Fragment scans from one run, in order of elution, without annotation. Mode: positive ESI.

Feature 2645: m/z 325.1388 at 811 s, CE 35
over 70%	146.1859; 307.7269
30 to 70%	268.2247; 269.2291

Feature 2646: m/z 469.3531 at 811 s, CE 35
over 70%	308.1550
30 to 70%	307.3243; 451.0051
10 to 30%	259.1385; 305.8812; 333.4015; 350.0220; 385.0200; 415.0066; 432.9880; 451.9792; 465.3889
up to 10%	164.1626; 187.0744; 287.7440; 326.1179; 336.0615; 353.4304; 366.7522; 393.7847; 425.2195; 457.2952

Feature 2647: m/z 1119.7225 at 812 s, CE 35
over 70%	394.4840; 1088.2930
30 to 70%	957.6340; 994.8149; 1057.8818
10 to 30%	1091.4229

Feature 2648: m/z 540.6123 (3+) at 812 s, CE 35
over 70%	476.0908; 495.1910; 523.4531
30 to 70%	327.1342; 336.5259; 359.1757; 396.2609; 397.0139; 411.0452; 447.3204; 457.7296; 464.4551; 497.9682; 508.9528; 510.3475; 522.2364
10 to 30%	378.0082; 425.3431; 530.2480; 685.5728; 722.1917; 736.3906

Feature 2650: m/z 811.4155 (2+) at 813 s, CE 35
over 70%	736.6323
30 to 70%	680.1265
10 to 30%	681.0433; 722.6567; 737.4665; 788.6641; 1164.5330; 1165.5574
up to 10%	666.1837; 723.4141; 727.9858; 787.8659; 793.1443; 794.3183; 802.0729; 994.3969; 995.5408; 1065.5032; 1066.5601; 1166.5601; 1221.5433; 1222.6239

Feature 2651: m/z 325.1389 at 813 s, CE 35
over 70%	146.0781; 268.1561; 307.8474
30 to 70%	269.2021
10 to 30%	306.9388
up to 10%	212.2172; 213.2582

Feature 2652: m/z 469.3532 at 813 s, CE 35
over 70%	308.1464
10 to 30%	340.1680; 423.1283; 433.3294; 451.2648; 452.1506
up to 10%	176.0003; 193.0563; 215.0763; 247.1356; 265.2497; 299.2919; 307.0343; 350.2103; 371.3058; 381.1229; 396.8582; 405.4089; 409.0349; 418.7949; 425.9406; 459.2981

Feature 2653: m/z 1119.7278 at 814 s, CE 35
over 70%	1075.8210
30 to 70%	762.5477; 868.2604

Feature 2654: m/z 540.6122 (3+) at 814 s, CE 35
over 70%	522.2888; 736.2968
30 to 70%	279.9929; 294.0638; 305.0463
10 to 30%	187.3051; 283.4107; 302.2463; 341.0986; 363.1207; 377.8153; 396.9259; 406.7292; 411.0887; 443.2396; 471.8685; 482.0322; 488.9552; 491.2603; 523.1271; 679.6601; 681.5115

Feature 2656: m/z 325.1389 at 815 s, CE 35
over 70%	146.1127; 268.1695; 307.7614
30 to 70%	269.2113
up to 10%	212.1104; 279.0720

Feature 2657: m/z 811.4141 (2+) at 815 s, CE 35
over 70%	736.7488
30 to 70%	680.1918; 737.4810
10 to 30%	666.3740; 680.9479; 722.9055; 788.5662; 1164.5908; 1165.5750
up to 10%	714.0558; 727.8779; 728.7172; 793.3453; 794.1412; 994.4202; 995.3810; 1065.5059; 1066.5804; 1166.6226; 1221.5209; 1222.6208; 1223.7500

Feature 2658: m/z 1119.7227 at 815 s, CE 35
over 70%	910.2167
30 to 70%	665.1943; 683.1027; 759.4512

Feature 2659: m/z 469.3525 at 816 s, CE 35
over 70%	308.1192
30 to 70%	307.2315; 405.1344; 440.8980; 451.2398
10 to 30%	177.0006; 219.1529; 239.0007; 313.9912; 314.9820; 340.2490; 377.2374; 380.1464; 382.0173; 387.7656; 391.9427; 427.8461; 432.4645; 433.4020
up to 10%	290.2619; 330.0391; 408.3889

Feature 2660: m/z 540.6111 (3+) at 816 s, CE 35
over 70%	349.1086; 522.7134
30 to 70%	378.3171; 509.6586; 736.4360; 845.9648
10 to 30%	201.2873; 326.2585; 327.4097; 329.1506; 389.2656; 410.9997; 412.2777; 463.4731; 478.3550; 499.1321; 512.4180; 519.9240; 610.3327; 777.4691; 994.3011; 1033.6426

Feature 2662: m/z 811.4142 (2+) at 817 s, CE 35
over 70%	736.6566
30 to 70%	680.5740
10 to 30%	666.2045; 679.8928; 737.4746; 788.1946; 1164.4556; 1165.5811
up to 10%	666.9166; 722.6924; 723.4017; 727.5892; 728.5720; 789.0460; 793.2426; 793.8870; 801.7281; 1065.4773; 1066.4877; 1166.5833; 1221.5974; 1222.5197

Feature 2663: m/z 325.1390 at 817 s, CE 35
over 70%	268.1466
30 to 70%	146.0730; 269.1586
10 to 30%	307.8422
up to 10%	212.2010; 307.1574

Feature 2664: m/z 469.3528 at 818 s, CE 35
over 70%	307.1820; 340.1688; 451.0373
30 to 70%	308.1888; 338.6759; 409.1974; 434.1653; 444.2479; 452.8068
10 to 30%	179.1418; 284.1628; 305.1140; 311.2481; 371.0962; 394.0551; 399.0480; 405.7999; 419.8423; 421.2644; 422.6940; 440.4621; 460.2333

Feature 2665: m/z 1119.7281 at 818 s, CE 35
over 70%	486.7283

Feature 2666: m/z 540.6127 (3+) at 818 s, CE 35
over 70%	736.3820
30 to 70%	443.2604; 509.5302; 520.6753; 522.7303
10 to 30%	336.0269; 406.8723; 411.0895; 421.0560; 531.5767; 580.7344; 632.5486; 645.3156; 706.4667; 709.9813; 1164.6069
up to 10%	244.1689; 259.0945; 304.9648; 314.0331; 345.9602; 430.1075

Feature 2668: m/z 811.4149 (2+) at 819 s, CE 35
over 70%	736.5838
30 to 70%	680.0909
10 to 30%	722.6318; 737.4731; 788.1680; 1164.5610; 1165.5801
up to 10%	665.8318; 666.6119; 680.9369; 723.5650; 728.1296; 789.0245; 793.1653; 793.9348; 801.6868; 994.4172; 1065.5134; 1066.5155; 1166.5750; 1221.5740; 1222.5481

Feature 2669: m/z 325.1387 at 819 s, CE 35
over 70%	268.1625
30 to 70%	269.1340
10 to 30%	146.1514; 307.8606
up to 10%	212.0521; 307.1537

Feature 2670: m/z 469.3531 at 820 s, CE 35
over 70%	397.0121; 447.0100; 450.9093
30 to 70%	351.2003; 445.9514; 451.5363
10 to 30%	197.2221; 261.2864; 292.1329; 307.0302; 308.2551; 336.2065; 347.0763; 393.8988; 407.0148; 418.6941; 422.8579; 425.2330; 427.7146; 430.9228; 443.2427; 454.2078

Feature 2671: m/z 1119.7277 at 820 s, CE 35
over 70%	922.5465
30 to 70%	910.4531; 962.6635

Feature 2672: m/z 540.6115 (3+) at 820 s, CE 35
over 70%	709.9779; 736.5596
10 to 30%	402.7311; 412.0508; 482.9477; 509.9458; 520.3629; 523.4229; 645.9841; 744.6475
up to 10%	251.0873; 297.0291; 303.1297; 310.1187; 404.8708; 481.9610; 491.2608; 495.3120; 510.7301; 524.4772; 817.4622; 851.7615

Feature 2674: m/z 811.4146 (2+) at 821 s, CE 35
over 70%	736.6732
30 to 70%	680.4488
10 to 30%	666.1048; 679.7899; 722.7202; 737.5439; 788.2187; 793.6862; 1164.5513; 1165.5510
up to 10%	308.1926; 666.8403; 723.4139; 727.9702; 789.0750; 801.8212; 995.3262; 1065.5017; 1066.3882; 1166.5435; 1221.6448; 1222.5723

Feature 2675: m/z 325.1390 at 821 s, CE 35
over 70%	146.1492; 307.9424
30 to 70%	268.1872
10 to 30%	269.2071; 307.0321
up to 10%	212.2377; 306.3268

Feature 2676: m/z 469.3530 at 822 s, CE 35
over 70%	356.1136; 422.9182; 450.9640
30 to 70%	297.1488; 307.1144; 325.1913; 364.0518; 366.9955; 378.2549; 380.2819; 394.1556; 427.9037; 441.8069; 455.3961
10 to 30%	231.0256; 365.1086; 411.7565; 413.0638; 441.0378; 443.3579; 457.9973; 460.2118

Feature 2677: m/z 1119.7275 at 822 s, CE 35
over 70%	1000.2887
30 to 70%	606.6637; 948.6584

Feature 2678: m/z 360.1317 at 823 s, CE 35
over 70%	181.0277
up to 10%	117.1569; 135.0854; 163.1002

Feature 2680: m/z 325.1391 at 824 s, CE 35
over 70%	146.0724; 307.7776
10 to 30%	268.1553
up to 10%	269.2531

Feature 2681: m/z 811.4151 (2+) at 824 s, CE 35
over 70%	736.6535
30 to 70%	680.4602
10 to 30%	666.1245; 679.7630; 722.6378; 737.4930; 788.3482; 1164.5441; 1165.6294
up to 10%	667.0090; 723.4915; 728.1834; 787.7253; 788.9830; 793.6149; 802.0165; 995.4971; 1065.4976; 1066.4425; 1166.5852; 1221.5355; 1222.6134

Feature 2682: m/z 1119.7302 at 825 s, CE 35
over 70%	842.2118
30 to 70%	344.0644; 735.4608; 932.3392; 1023.7015; 1086.8793
10 to 30%	877.7251; 940.5895
up to 10%	1091.8281

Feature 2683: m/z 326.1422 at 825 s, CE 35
over 70%	269.1534
30 to 70%	146.1455; 147.1703; 270.1754; 282.1016; 308.9208
10 to 30%	268.1198; 308.0199
up to 10%	182.1350; 213.2220; 215.1668; 228.1147; 280.2688; 283.9563; 291.9374; 298.0317; 307.0818

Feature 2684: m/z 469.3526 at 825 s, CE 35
over 70%	408.4621; 451.0621; 460.0528
30 to 70%	307.0145; 378.8069
10 to 30%	215.0889; 234.8421; 241.2549; 261.1444; 290.2524; 308.2821; 317.1685; 334.8677; 377.9874; 394.0861; 402.8371; 404.4108; 409.3727; 423.2451; 425.0149; 437.1792; 452.2630

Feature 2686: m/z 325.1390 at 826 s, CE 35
over 70%	146.0957; 307.9652
10 to 30%	268.1974; 307.1169
up to 10%	269.2231; 306.2278

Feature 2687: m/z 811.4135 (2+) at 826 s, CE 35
over 70%	736.7631
30 to 70%	680.6378; 737.5237
10 to 30%	666.1484; 679.9885; 722.7144; 788.4228; 793.7349; 1164.5769; 1165.5935
up to 10%	308.1449; 666.9749; 723.4864; 727.9338; 728.5460; 794.5341; 801.9457; 1065.5049; 1066.5355; 1166.5421; 1221.6301; 1222.5734

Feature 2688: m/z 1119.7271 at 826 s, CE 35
over 70%	987.2468
30 to 70%	521.5616

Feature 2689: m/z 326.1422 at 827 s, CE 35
over 70%	269.1944
30 to 70%	146.0705; 147.0909; 268.2206; 270.3080; 282.0533; 308.9575
10 to 30%	308.2263
up to 10%	212.0328; 213.1795; 233.0389; 260.1481; 307.3072; 313.9725

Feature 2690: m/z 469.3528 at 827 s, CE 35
over 70%	306.9837; 334.9956; 425.4237; 451.1164; 460.4337
30 to 70%	257.9004; 261.1492; 278.1884; 423.1965; 424.7432
10 to 30%	215.2404; 283.3201; 310.2341; 318.1536; 321.1850; 340.2473; 364.8812; 380.1856; 412.2956; 452.0144
up to 10%	280.0908; 322.0712

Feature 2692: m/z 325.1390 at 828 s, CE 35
over 70%	146.1046; 307.7594
30 to 70%	268.1964
10 to 30%	269.2791
up to 10%	306.6760

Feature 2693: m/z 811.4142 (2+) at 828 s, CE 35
over 70%	736.7170
30 to 70%	680.2076; 737.5143
10 to 30%	680.9683; 723.0147; 788.2807; 1164.5082; 1165.5962
up to 10%	666.0183; 666.6512; 727.7000; 788.9124; 793.2244; 793.8555; 802.1559; 995.5778; 1065.5507; 1066.5884; 1166.6383; 1221.5315; 1222.5645; 1223.5573

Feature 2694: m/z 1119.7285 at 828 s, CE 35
over 70%	839.7142
30 to 70%	876.8424; 1016.2866

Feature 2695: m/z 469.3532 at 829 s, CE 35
over 70%	306.9965; 451.0214
30 to 70%	261.2008; 334.8256; 423.0481; 426.4212; 451.9167; 453.9599
10 to 30%	310.2786; 318.3497; 337.3157; 354.1821; 364.8109; 379.0568; 395.4845; 398.3399; 402.4406; 408.8126; 414.7359; 415.9385; 425.5196; 439.0611

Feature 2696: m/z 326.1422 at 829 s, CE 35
over 70%	269.1895
30 to 70%	146.1084; 147.1851; 282.0273; 308.3190; 309.0556
10 to 30%	270.2084
up to 10%	215.0844; 229.1028; 279.9178; 282.7881; 284.8715; 306.9038; 314.0112

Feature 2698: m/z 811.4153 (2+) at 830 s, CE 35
over 70%	736.6863
30 to 70%	680.2002; 737.5211
10 to 30%	666.3804; 680.9830; 722.7560; 788.2977; 1165.5784
up to 10%	723.6205; 727.6989; 728.6501; 789.1093; 794.1566; 802.1487; 994.4868; 995.4572; 1065.4296; 1066.6382; 1164.5699; 1166.6633; 1221.4579; 1222.5911

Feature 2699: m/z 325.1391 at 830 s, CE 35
over 70%	268.1511; 269.2342
30 to 70%	146.1735; 307.9394
10 to 30%	307.1908
up to 10%	212.1453

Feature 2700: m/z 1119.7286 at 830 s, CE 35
over 70%	776.5467; 956.9158
30 to 70%	530.4159; 616.1284; 764.5956
10 to 30%	644.1959; 775.2339; 911.2676; 987.5620

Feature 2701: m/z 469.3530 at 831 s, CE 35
over 70%	451.0443
30 to 70%	307.0264; 321.0637; 334.9097
10 to 30%	260.8741; 289.0652; 313.8169; 415.2257; 423.1633; 460.3186
up to 10%	187.1823; 298.0759; 311.1977; 335.9337; 345.1839; 349.2227; 362.4010; 375.2627; 392.4281; 402.2191; 438.6763; 452.4327

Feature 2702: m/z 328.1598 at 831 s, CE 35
over 70%	310.7842
30 to 70%	149.0149
10 to 30%	310.0681
up to 10%	118.0790; 166.0891; 283.8994

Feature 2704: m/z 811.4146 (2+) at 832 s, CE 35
over 70%	736.5983
30 to 70%	680.5150
10 to 30%	666.0919; 679.7973; 722.6834; 737.4638; 788.1472; 1164.5660; 1165.5444
up to 10%	308.1955; 727.6976; 788.8636; 792.7521; 793.6293; 801.7324; 994.4479; 1065.4685; 1066.5112; 1166.4890; 1221.5925; 1222.6187; 1223.6738

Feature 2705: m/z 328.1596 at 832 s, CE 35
over 70%	310.9056
30 to 70%	148.9395; 310.1018
10 to 30%	103.1037
up to 10%	118.0912; 165.9693; 284.1461

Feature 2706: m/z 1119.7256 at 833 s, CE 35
over 70%	987.3385; 1078.4661
30 to 70%	1005.8889
10 to 30%	583.3029; 618.2170; 920.5754

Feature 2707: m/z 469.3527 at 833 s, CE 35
over 70%	260.9908; 335.0659
30 to 70%	307.0641; 451.3996
10 to 30%	290.1143; 306.2637; 313.6601; 320.9518; 352.9431; 354.6877; 355.8867; 360.1526; 411.0931; 425.1042; 432.6634; 450.0960; 459.8502
up to 10%	296.1494; 348.4157; 371.2384; 402.7539; 423.4301

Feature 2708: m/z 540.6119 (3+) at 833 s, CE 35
over 70%	445.4507
30 to 70%	411.1675; 426.3675; 464.9241; 496.8903; 522.8843; 583.2432; 736.3688; 737.0521
10 to 30%	198.8650; 327.1775; 348.9140; 354.0593; 390.9468; 393.3204; 412.1206; 420.0485; 437.9797; 471.6697; 481.0569; 503.6713; 524.1024

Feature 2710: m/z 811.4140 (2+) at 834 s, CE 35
over 70%	736.6630
30 to 70%	680.1358
10 to 30%	666.2344; 680.9440; 722.7415; 737.4617; 788.5325; 793.5807; 1164.5635; 1165.5930
up to 10%	308.2764; 723.5831; 728.1364; 787.8925; 801.8610; 995.5190; 1065.4797; 1066.5337; 1166.6395; 1221.5702; 1222.5569; 1223.6094

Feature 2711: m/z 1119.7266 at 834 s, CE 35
over 70%	943.8392; 987.3981
10 to 30%	542.0294

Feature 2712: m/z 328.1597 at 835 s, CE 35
over 70%	310.7069
30 to 70%	148.9185
10 to 30%	165.9928; 284.1063
up to 10%	282.0285; 286.9655

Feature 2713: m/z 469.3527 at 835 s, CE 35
over 70%	260.9509; 307.2418; 334.9181; 451.1470
30 to 70%	320.9725; 424.3856; 425.8982; 458.0881; 460.8284
10 to 30%	155.9597; 203.9886; 215.1374; 288.0471; 289.0111; 331.2705; 369.1876; 371.8604; 382.1393; 427.8913; 447.2923; 449.1893; 452.4084

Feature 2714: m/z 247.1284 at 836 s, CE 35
over 70%	118.1257
30 to 70%	230.1409
up to 10%	184.0924; 229.0888

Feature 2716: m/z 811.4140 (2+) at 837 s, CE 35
over 70%	736.6600
30 to 70%	680.4593
10 to 30%	666.0884; 679.7804; 722.7693; 737.5218; 788.2343; 1164.4518; 1165.5549
up to 10%	666.8810; 728.4495; 789.0546; 793.3990; 794.1745; 801.9253; 994.3395; 995.4738; 1065.4905; 1066.5128; 1166.6085; 1221.6357; 1222.5156

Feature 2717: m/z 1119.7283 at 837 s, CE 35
over 70%	703.0593; 905.1582; 969.4730; 987.4744
30 to 70%	637.5344
10 to 30%	610.1085; 1018.6404

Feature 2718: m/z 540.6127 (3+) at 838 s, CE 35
over 70%	736.3091; 736.9522
30 to 70%	491.3167; 679.7501
10 to 30%	497.6425; 510.1139; 525.7123
up to 10%	328.1366; 378.9836; 392.7164; 404.8322; 412.4565; 441.6337; 456.4269; 492.2242; 509.5110; 519.3927; 523.3799; 575.9479; 582.8878; 611.5797; 813.6461

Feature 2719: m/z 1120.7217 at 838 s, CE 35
over 70%	1093.8226
10 to 30%	565.1147; 654.1991; 781.1796; 878.2430; 889.9639; 922.3751; 989.9957
up to 10%	492.5263; 636.3646; 654.9723; 666.2236; 685.2397; 790.2015; 987.6431; 988.4242; 991.1111; 994.1738; 1062.3657

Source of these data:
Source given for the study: Brassica oleracea var. capitata
Acquired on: LTQ-FT (Thermo Fisher Scientific)
Sample: tissue: leaf; cultivar: Kinkei201gou; organism: Brassica oleracea var. capitata
Dataset: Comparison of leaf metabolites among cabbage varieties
